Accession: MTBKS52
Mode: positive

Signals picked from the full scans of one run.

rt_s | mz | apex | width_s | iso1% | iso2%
42 | 112.011 | 3.0e2 | 5 | - | -
42 | 410.932 | 9.8e1 | 4 | - | -
42 | 245.024 | 8.1e1 | 3 | - | -
42 | 611.896 | 6.1e1 | 4 | - | -
43 | 110.002 | 8.1e2 | 3 | - | -
43 | 640.891 | 4.3e2 | 4 | - | -
43 | 129.042 | 3.8e2 | 4 | - | -
43 | 641.886 | 3.2e2 | 4 | - | -
43 | 638.891 | 3.1e2 | 4 | - | -
43 | 111.014 | 3.1e2 | 5 | - | -
43 | 200.978 | 3.0e2 | 4 | - | -
43 | 639.892 | 3.0e2 | 4 | - | -
43 | 669.846 | 2.5e2 | 3 | - | -
43 | 671.844 | 2.4e2 | 3 | - | -
43 | 670.848 | 2.2e2 | 3 | - | -
43 | 224.998 | 2.0e2 | 5 | - | -
43 | 384.934 | 1.8e2 | 4 | - | -
43 | 672.838 | 1.8e2 | 3 | 62 | -
43 | 128.025 | 1.6e2 | 5 | - | -
43 | 184.967 | 1.6e2 | 4 | - | -
43 | 114.992 | 1.4e2 | 4 | - | -
43 | 183.970 | 1.3e2 | 4 | - | -
43 | 151.040 | 1.3e2 | 4 | - | -
43 | 643.874 | 1.3e2 | 4 | - | -
43 | 202.977 | 1.1e2 | 3 | - | -
43 | 244.025 | 9.7e1 | 4 | - | -
43 | 644.872 | 9.3e1 | 4 | - | -
43 | 700.806 | 8.9e1 | 4 | - | -
43 | 412.929 | 8.1e1 | 4 | - | -
43 | 131.043 | 7.3e1 | 4 | - | -
43 | 614.881 | 6.7e1 | 2 | - | -
43 | 610.898 | 6.3e1 | 3 | - | -
43 | 496.916 | 6.2e1 | 4 | - | -
43 | 223.993 | 5.3e2 | 4 | - | -
43 | 182.967 | 4.2e2 | 4 | - | -
43 | 140.966 | 3.1e2 | 5 | - | -
43 | 254.949 | 2.8e2 | 4 | 27 | 22
43 | 243.026 | 2.8e2 | 4 | - | -
43 | 213.921 | 2.6e2 | 4 | - | -
43 | 382.937 | 2.3e2 | 4 | - | -
43 | 225.993 | 2.1e2 | 4 | - | -
43 | 268.954 | 1.8e2 | 3 | - | -
43 | 170.072 | 1.4e2 | 4 | - | -
43 | 383.938 | 1.3e2 | 4 | - | -
43 | 415.887 | 1.1e2 | 4 | - | -
43 | 526.911 | 1.1e2 | 4 | - | -
43 | 231.933 | 9.3e1 | 3 | - | -
43 | 270.955 | 8.9e1 | 3 | - | -
43 | 527.891 | 8.5e1 | 3 | - | -
43 | 112.971 | 8.3e1 | 5 | - | -
43 | 269.957 | 8.1e1 | 4 | - | -
43 | 525.914 | 7.9e1 | 4 | - | -
43 | 214.923 | 7.6e1 | 3 | - | -
43 | 702.797 | 7.3e1 | 3 | - | -
43 | 411.934 | 6.5e1 | 4 | - | -
43 | 557.864 | 6.4e1 | 4 | - | -
44 | 413.893 | 2.2e2 | 5 | - | -
44 | 385.931 | 8.7e1 | 2 | - | -
44 | 130.048 | 8.5e1 | 3 | - | -
44 | 441.884 | 8.3e1 | 4 | - | -
46 | 320.873 | 9.6e2 | 2 | - | -
46 | 526.765 | 2.4e2 | 2 | - | -
47 | 542.738 | 4.3e2 | 3 | - | -
47 | 274.882 | 2.8e2 | 3 | - | -
47 | 544.737 | 2.4e2 | 2 | - | -
47 | 190.919 | 1.0e2 | 3 | - | -
47 | 276.881 | 7.4e1 | 3 | - | -
47 | 358.843 | 6.1e1 | 3 | - | -
47 | 632.663 | 2.7e2 | 2 | - | -
47 | 548.699 | 2.1e2 | 2 | - | -
47 | 800.584 | 1.7e2 | 3 | - | -
47 | 364.799 | 1.4e2 | 2 | - | -
47 | 802.576 | 1.2e2 | 3 | - | -
47 | 618.682 | 1.1e2 | 2 | - | -
48 | 290.852 | 2.5e3 | 3 | - | -
48 | 206.887 | 1.5e3 | 3 | - | -
48 | 122.927 | 1.0e3 | 3 | - | -
48 | 292.854 | 7.8e2 | 3 | - | -
48 | 208.891 | 4.4e2 | 3 | - | -
48 | 458.779 | 3.9e2 | 3 | - | -
48 | 294.852 | 9.9e1 | 3 | - | -
48 | 980.462 | 8.7e1 | 3 | - | -
48 | 124.930 | 1.9e2 | 3 | - | -
48 | 196.875 | 7.7e1 | 3 | - | -
48 | 798.553 | 7.2e1 | 2 | - | -
49 | 112.900 | 6.0e2 | 2 | - | -
49 | 204.876 | 3.3e2 | 2 | - | -
50 | 185.039 | 3.5e2 | 3 | - | -
50 | 171.023 | 1.9e2 | 2 | - | -
50 | 340.810 | 1.6e2 | 3 | - | -
50 | 296.075 | 1.4e2 | 2 | - | -
50 | 105.115 | 8.7e1 | 3 | - | -
51 | 258.116 | 2.0e2 | 3 | - | -
51 | 174.900 | 1.7e2 | 6 | - | -
51 | 446.768 | 8.7e1 | 3 | - | -
51 | 120.071 | 6.6e1 | 4 | - | -
51 | 148.061 | 6.0e2 | 3 | - | -
51 | 130.051 | 4.6e2 | 4 | - | -
51 | 102.058 | 1.4e2 | 3 | - | -
51 | 134.053 | 6.7e1 | 8 | - | -
52 | 147.080 | 3.0e2 | 3 | - | -
52 | 104.073 | 1.8e2 | 2 | - | -
52 | 252.983 | 9.5e1 | 3 | - | -
52 | 149.071 | 7.1e1 | 3 | - | -
52 | 215.023 | 2.7e2 | 4 | - | -
52 | 219.034 | 2.4e2 | 6 | - | -
53 | 455.124 | 6.3e2 | 2 | 17 | -
53 | 249.044 | 6.9e1 | 5 | - | -
54 | 138.057 | 3.4e2 | 3 | - | -
54 | 295.072 | 1.0e2 | 2 | - | -
55 | 116.071 | 4.7e2 | 2 | - | -
55 | 489.205 | 1.8e2 | 4 | - | -
55 | 247.049 | 9.9e1 | 5 | - | -
55 | 543.139 | 7.3e2 | 3 | - | -
55 | 335.072 | 4.8e2 | 3 | - | -
55 | 325.119 | 3.1e2 | 3 | - | -
55 | 490.185 | 2.8e2 | 3 | - | -
55 | 343.130 | 2.0e2 | 2 | - | -
55 | 127.043 | 1.9e2 | 4 | - | -
55 | 349.085 | 1.5e2 | 3 | - | -
55 | 161.097 | 1.3e2 | 2 | - | -
55 | 1407.454 | 1.2e2 | 3 | 61 | -
55 | 123.060 | 1.2e2 | 2 | - | -
55 | 145.055 | 1.0e2 | 2 | - | -
55 | 325.050 | 1.0e2 | 2 | - | -
55 | 685.247 | 8.5e1 | 2 | - | -
55 | 1750.559 | 7.4e1 | 2 | - | -
55 | 677.192 | 6.9e1 | 2 | - | -
55 | 163.066 | 6.7e1 | 3 | - | -
55 | 1032.316 | 6.4e1 | 2 | - | -
56 | 348.075 | 9.9e2 | 2 | - | -
56 | 1065.324 | 1.7e2 | 4 | 50 | 20
56 | 707.222 | 1.2e2 | 4 | - | -
56 | 484.126 | 1.0e2 | 3 | - | -
56 | 476.168 | 1.0e2 | 4 | - | -
56 | 146.098 | 6.9e1 | 3 | - | -
56 | 136.068 | 6.9e1 | 2 | - | -
56 | 664.191 | 6.2e1 | 2 | - | -
56 | 381.069 | 3.4e3 | 3 | - | -
56 | 382.088 | 9.0e2 | 5 | - | -
56 | 383.087 | 7.8e2 | 5 | 15 | -
56 | 365.112 | 5.3e2 | 4 | 14 | -
56 | 723.204 | 4.7e2 | 4 | 28 | -
56 | 366.122 | 8.6e1 | 3 | - | -
56 | 738.161 | 6.7e1 | 4 | 70 | -
57 | 460.210 | 5.0e2 | 3 | - | -
57 | 118.089 | 3.1e2 | 3 | - | -
58 | 277.039 | 2.0e2 | 7 | - | -
58 | 242.995 | 4.9e2 | 2 | - | -
58 | 517.015 | 1.6e2 | 7 | - | -
58 | 859.138 | 1.1e2 | 5 | - | -
69 | 365.116 | 6.1e1 | 7 | - | -
74 | 276.130 | 8.9e1 | 5 | - | -
74 | 276.126 | 9.9e1 | 5 | - | -
78 | 277.110 | 7.4e1 | 3 | - | -
79 | 118.089 | 2.0e2 | 4 | - | -
80 | 348.072 | 1.1e3 | 2 | - | -
80 | 349.083 | 1.9e2 | 2 | - | -
80 | 146.099 | 6.7e1 | 2 | - | -
80 | 219.111 | 6.2e1 | 3 | - | -
84 | 133.036 | 8.7e1 | 5 | - | -
85 | 277.045 | 7.4e1 | 6 | - | -
86 | 150.063 | 1.4e2 | 6 | - | -
89 | 242.997 | 2.0e2 | 3 | - | -
90 | 169.018 | 1.6e2 | 4 | - | -
91 | 437.983 | 2.3e2 | 4 | - | -
91 | 139.007 | 2.0e2 | 5 | 11 | -
91 | 157.017 | 7.7e1 | 5 | - | -
91 | 440.993 | 6.1e1 | 5 | - | -
91 | 129.020 | 2.5e2 | 3 | - | -
91 | 393.993 | 2.4e2 | 4 | - | -
91 | 438.989 | 1.8e2 | 4 | - | -
91 | 230.997 | 1.1e2 | 4 | - | -
91 | 111.012 | 7.4e1 | 5 | - | -
91 | 215.026 | 6.1e1 | 5 | - | -
93 | 337.097 | 1.7e2 | 5 | - | -
96 | 165.061 | 1.2e2 | 4 | - | -
108 | 123.047 | 3.4e2 | 5 | 8 | -
109 | 322.595 | 1.2e2 | 3 | 67 | -
109 | 644.178 | 1.1e2 | 4 | 39 | -
109 | 330.070 | 1.1e2 | 2 | - | -
110 | 332.145 | 1.8e2 | 3 | - | -
110 | 229.161 | 8.2e1 | 8 | - | -
111 | 113.039 | 7.5e1 | 3 | - | -
113 | 182.083 | 6.3e2 | 3 | - | -
113 | 165.058 | 4.1e2 | 10 | - | -
113 | 307.086 | 3.9e2 | 3 | 29 | -
113 | 613.169 | 3.8e2 | 3 | 26 | -
113 | 147.050 | 6.8e1 | 6 | - | -
113 | 136.079 | 2.2e2 | 5 | - | -
113 | 484.129 | 9.7e1 | 3 | - | -
113 | 308.093 | 9.4e1 | 4 | - | -
113 | 123.051 | 8.2e1 | 3 | - | -
113 | 183.090 | 7.9e1 | 5 | - | -
114 | 101.027 | 1.2e2 | 5 | - | -
114 | 241.163 | 6.9e1 | 11 | - | -
117 | 132.103 | 4.8e2 | 4 | - | -
117 | 348.079 | 3.3e2 | 3 | 16 | -
119 | 269.115 | 3.6e2 | 3 | - | -
119 | 136.066 | 3.1e2 | 3 | 7 | -
122 | 133.112 | 9.7e1 | 4 | - | -
122 | 284.107 | 7.0e1 | 4 | - | -
123 | 132.100 | 6.3e2 | 3 | - | -
123 | 152.062 | 9.6e1 | 3 | - | -
127 | 346.120 | 1.2e2 | 3 | - | -
129 | 229.161 | 1.2e2 | 6 | - | -
131 | 261.149 | 7.7e1 | 4 | - | -
136 | 203.146 | 8.4e1 | 2 | - | -
136 | 160.082 | 8.1e1 | 4 | - | -
138 | 538.134 | 7.0e1 | 4 | - | -
144 | 217.162 | 6.6e1 | 4 | - | -
147 | 141.965 | 7.4e1 | 65 | - | -
151 | 350.001 | 1.1e2 | 3 | - | -
153 | 120.078 | 7.6e2 | 3 | - | -
153 | 167.095 | 2.2e2 | 4 | - | -
153 | 121.090 | 1.7e2 | 3 | - | -
153 | 131.055 | 8.0e1 | 4 | 18 | -
158 | 384.127 | 1.4e2 | 2 | - | -
159 | 203.142 | 7.5e1 | 4 | - | -
160 | 281.158 | 1.5e2 | 3 | - | -
162 | 404.159 | 9.5e1 | 3 | - | -
162 | 308.099 | 6.7e1 | 3 | - | -
163 | 220.123 | 4.0e2 | 4 | 19 | -
164 | 219.140 | 2.0e2 | 3 | - | -
166 | 404.156 | 9.3e1 | 3 | - | -
167 | 219.055 | 1.8e2 | 3 | - | -
170 | 219.057 | 2.2e2 | 3 | - | -
171 | 203.146 | 1.3e2 | 4 | - | -
171 | 233.157 | 1.2e2 | 2 | - | -
174 | 141.967 | 6.8e1 | 23 | - | -
175 | 474.184 | 6.6e2 | 3 | 27 | -
181 | 141.966 | 6.8e1 | 5 | - | -
182 | 298.105 | 1.6e2 | 4 | - | -
183 | 502.140 | 6.7e1 | 3 | - | -
185 | 231.176 | 8.9e1 | 4 | - | -
186 | 229.161 | 8.5e1 | 6 | - | -
187 | 757.182 | 8.8e1 | 3 | 40 | -
188 | 448.201 | 8.5e2 | 3 | 20 | -
192 | 205.101 | 5.4e2 | 3 | - | -
192 | 206.109 | 7.6e1 | 2 | - | -
192 | 593.211 | 1.2e2 | 2 | - | -
192 | 303.150 | 6.5e1 | 4 | - | -
193 | 307.176 | 1.5e2 | 4 | - | -
195 | 561.254 | 3.1e2 | 3 | 32 | -
201 | 231.178 | 2.7e2 | 3 | - | -
201 | 730.175 | 1.1e2 | 3 | - | -
208 | 787.237 | 1.0e2 | 3 | - | -
209 | 279.147 | 7.2e1 | 3 | - | -
210 | 611.166 | 1.2e2 | 3 | - | -
211 | 141.965 | 7.7e1 | 40 | - | -
213 | 457.117 | 6.7e1 | 3 | - | -
214 | 279.148 | 9.3e1 | 2 | - | -
214 | 438.202 | 2.0e2 | 3 | - | -
215 | 295.134 | 6.2e1 | 3 | - | -
216 | 693.086 | 1.4e2 | 4 | - | -
216 | 563.145 | 1.1e2 | 5 | - | -
216 | 582.162 | 2.2e3 | 3 | 27 | -
216 | 1161.307 | 3.9e2 | 2 | 56 | -
216 | 563.150 | 1.2e2 | 3 | - | -
216 | 1214.215 | 8.5e1 | 3 | 85 | -
216 | 1742.458 | 7.6e1 | 3 | 53 | -
217 | 580.159 | 1.4e2 | 4 | - | -
217 | 579.140 | 1.1e2 | 3 | - | -
219 | 177.060 | 1.6e2 | 4 | - | -
219 | 449.115 | 7.9e1 | 3 | - | -
222 | 401.166 | 1.0e2 | 3 | - | -
223 | 743.212 | 9.3e1 | 2 | - | -
224 | 437.213 | 6.7e1 | 3 | - | -
226 | 408.188 | 2.0e2 | 3 | - | -
227 | 265.163 | 8.3e1 | 2 | - | -
227 | 595.168 | 1.7e2 | 3 | 44 | -
227 | 1215.228 | 1.0e2 | 6 | 52 | -
228 | 581.125 | 7.0e3 | 2 | - | -
228 | 582.162 | 3.7e3 | 4 | 23 | 5
228 | 1161.301 | 4.4e2 | 4 | 53 | 26
228 | 1741.458 | 3.8e2 | 3 | 82 | 46
228 | 563.146 | 2.2e2 | 4 | 29 | -
228 | 597.153 | 7.7e1 | 3 | - | -
228 | 608.119 | 7.7e1 | 2 | 50 | -
228 | 579.140 | 2.4e2 | 3 | - | -
228 | 580.152 | 2.4e2 | 6 | - | -
228 | 613.151 | 2.0e2 | 6 | 29 | -
231 | 581.150 | 5.1e3 | 4 | - | -
231 | 408.191 | 2.3e2 | 2 | 22 | -
231 | 608.112 | 6.2e1 | 3 | - | -
231 | 245.191 | 1.6e2 | 4 | - | -
232 | 1146.315 | 9.5e1 | 3 | 43 | -
233 | 422.164 | 8.6e1 | 4 | - | -
233 | 566.166 | 2.0e3 | 3 | 26 | 6
233 | 547.157 | 1.5e2 | 4 | - | -
233 | 1129.321 | 1.1e2 | 2 | - | -
234 | 723.099 | 1.2e2 | 3 | 39 | -
235 | 612.174 | 3.3e3 | 4 | 27 | 6
235 | 449.117 | 2.5e2 | 3 | 25 | -
235 | 1221.328 | 2.3e2 | 3 | 58 | -
235 | 643.160 | 1.6e2 | 4 | 29 | -
235 | 1274.244 | 7.9e1 | 3 | 96 | -
236 | 610.162 | 2.3e2 | 3 | - | -
236 | 664.084 | 1.4e2 | 4 | - | -
236 | 609.156 | 1.3e2 | 4 | - | -
236 | 665.087 | 1.1e2 | 4 | 29 | -
236 | 515.148 | 1.0e2 | 3 | - | -
238 | 757.226 | 7.9e1 | 4 | - | -
238 | 141.965 | 6.0e1 | 30 | - | -
238 | 727.215 | 2.3e2 | 4 | - | -
239 | 422.170 | 1.1e2 | 3 | - | -
239 | 595.175 | 3.2e2 | 3 | 33 | -
240 | 337.065 | 2.8e2 | 5 | 24 | -
240 | 596.171 | 1.0e2 | 6 | - | -
242 | 652.816 | 1.6e2 | 2 | 58 | -
244 | 566.165 | 4.1e3 | 4 | 23 | 4
244 | 1129.314 | 4.0e2 | 3 | 52 | -
244 | 547.150 | 4.0e2 | 4 | - | -
244 | 1693.465 | 3.7e2 | 2 | 90 | -
244 | 245.193 | 2.2e2 | 3 | - | -
244 | 1696.469 | 7.9e1 | 3 | - | -
244 | 956.136 | 8.0e1 | 4 | - | -
245 | 727.224 | 9.6e1 | 4 | 42 | -
245 | 1294.213 | 7.2e1 | 3 | 103 | -
245 | 340.080 | 8.1e2 | 4 | - | -
245 | 341.089 | 1.7e2 | 3 | - | -
245 | 677.144 | 1.1e2 | 3 | - | -
245 | 787.245 | 8.8e1 | 3 | - | -
246 | 730.057 | 1.7e2 | 2 | 65 | -
246 | 1068.123 | 9.1e1 | 3 | - | -
246 | 611.170 | 2.1e2 | 4 | - | -
247 | 448.107 | 1.1e2 | 4 | - | -
247 | 449.108 | 2.4e3 | 3 | - | -
247 | 450.119 | 6.7e2 | 3 | 23 | -
249 | 1693.477 | 6.6e1 | 2 | - | -
250 | 565.144 | 5.9e3 | 2 | - | -
250 | 566.166 | 2.3e3 | 5 | 24 | -
250 | 547.153 | 2.1e2 | 4 | 34 | -
250 | 1130.319 | 8.1e1 | 4 | - | -
250 | 610.273 | 6.8e1 | 4 | - | -
251 | 181.055 | 7.6e1 | 4 | - | -
255 | 610.274 | 7.1e1 | 4 | - | -
255 | 236.187 | 4.9e2 | 3 | - | -
257 | 649.092 | 1.3e2 | 4 | - | -
257 | 1244.269 | 6.2e1 | 2 | - | -
257 | 596.178 | 3.1e3 | 3 | 26 | 6
257 | 433.122 | 2.8e2 | 3 | - | -
257 | 648.090 | 1.6e2 | 4 | - | -
258 | 434.131 | 7.2e1 | 4 | - | -
260 | 480.231 | 7.5e2 | 3 | 29 | -
260 | 141.962 | 6.3e1 | 3 | 12 | -
263 | 179.075 | 1.1e2 | 4 | - | -
263 | 337.067 | 7.1e1 | 4 | - | -
263 | 758.209 | 2.8e3 | 3 | 28 | 8
263 | 566.172 | 7.5e1 | 3 | - | -
263 | 1513.396 | 6.9e1 | 2 | - | -
265 | 787.216 | 6.8e3 | 4 | 34 | 10
265 | 626.190 | 3.1e3 | 4 | 25 | 6
265 | 463.135 | 1.6e2 | 4 | - | -
265 | 819.209 | 1.0e2 | 4 | - | -
265 | 482.247 | 6.4e2 | 3 | 28 | -
265 | 678.098 | 9.7e1 | 4 | - | -
265 | 679.105 | 8.5e1 | 3 | - | -
267 | 535.156 | 5.0e2 | 4 | - | -
268 | 480.231 | 6.5e2 | 4 | 28 | -
269 | 579.182 | 8.6e1 | 8 | - | -
269 | 611.168 | 6.3e1 | 7 | - | -
269 | 737.088 | 8.0e1 | 3 | - | -
269 | 771.229 | 7.0e1 | 3 | - | -
270 | 482.246 | 4.8e2 | 3 | - | -
270 | 496.230 | 6.8e1 | 3 | - | -
270 | 801.233 | 1.1e2 | 2 | - | -
271 | 683.154 | 1.5e3 | 3 | 31 | 9
271 | 653.145 | 1.7e2 | 3 | 34 | -
271 | 715.142 | 1.2e2 | 2 | - | -
272 | 141.965 | 6.6e1 | 18 | - | -
272 | 332.228 | 6.4e1 | 4 | - | -
273 | 433.122 | 5.4e2 | 3 | - | -
273 | 279.178 | 1.3e2 | 3 | - | -
273 | 434.130 | 1.3e2 | 3 | - | -
275 | 757.203 | 1.7e2 | 4 | 40 | 25
277 | 581.164 | 6.0e1 | 3 | 33 | -
278 | 339.080 | 5.0e2 | 3 | 22 | -
279 | 503.198 | 1.1e3 | 3 | 28 | 8
279 | 341.145 | 2.8e2 | 2 | - | -
279 | 323.137 | 2.3e2 | 3 | - | -
279 | 593.162 | 2.2e2 | 3 | 32 | -
279 | 538.238 | 2.0e2 | 3 | 37 | -
279 | 669.176 | 1.4e2 | 3 | - | -
279 | 520.205 | 1.1e2 | 4 | 40 | -
279 | 137.064 | 6.2e1 | 3 | - | -
280 | 757.208 | 5.2e2 | 3 | 37 | -
280 | 311.138 | 2.8e2 | 3 | - | -
280 | 609.191 | 6.6e1 | 8 | - | -
280 | 787.221 | 2.1e2 | 4 | - | -
281 | 147.048 | 2.5e2 | 3 | - | -
281 | 331.163 | 1.7e2 | 4 | - | -
283 | 463.132 | 4.4e2 | 4 | 27 | -
284 | 449.117 | 4.7e2 | 3 | 26 | 9
285 | 339.080 | 2.6e2 | 4 | - | -
286 | 321.068 | 2.4e2 | 3 | 23 | -
289 | 207.072 | 1.0e2 | 3 | - | -
289 | 577.171 | 9.1e1 | 6 | - | -
290 | 147.050 | 1.1e2 | 3 | 13 | -
291 | 802.236 | 3.3e3 | 3 | 28 | 7
